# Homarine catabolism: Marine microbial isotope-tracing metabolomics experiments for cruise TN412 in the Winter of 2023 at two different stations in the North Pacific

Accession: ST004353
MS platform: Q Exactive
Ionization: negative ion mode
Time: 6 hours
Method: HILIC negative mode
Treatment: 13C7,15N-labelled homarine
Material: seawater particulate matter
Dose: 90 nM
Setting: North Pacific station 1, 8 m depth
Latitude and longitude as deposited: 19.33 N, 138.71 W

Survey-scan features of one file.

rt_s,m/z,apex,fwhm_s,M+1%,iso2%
1468,230.947,2.2e5,14,-,-
1468,646.791,2.1e5,9,-,-
1469,126.030,2.4e5,27,-,-
1469,112.003,2.4e5,4,-,-
1469,155.964,2.2e5,15,-,-
1470,420.879,2.3e5,9,-,-
1470,115.039,2.1e5,49,-,-
1470,171.067,1.6e5,16,-,-
1470,143.045,1.9e5,6,-,-
1472,193.073,2.0e5,5,-,-
1474,71.013,2.2e5,11,-,-
1475,574.820,2.4e5,19,-,-
1475,810.071,2.2e5,10,-,-
1476,137.954,1.8e5,8,-,-
1479,349.390,2.5e5,13,-,-
1479,102.989,2.5e5,20,-,-
1481,689.787,2.3e5,5,-,-
1487,61.017,2.2e5,5,-,-
1487,124.038,1.8e5,12,-,-
1488,87.019,2.5e5,17,-,-
1488,117.020,2.4e5,6,-,-
1489,237.932,1.9e5,5,-,-
1491,71.013,2.0e5,10,-,-
1492,116.034,2.1e5,10,-,-
1494,128.034,2.0e5,7,-,-
1494,188.057,1.7e5,5,-,-
1497,124.014,2.1e5,9,-,-
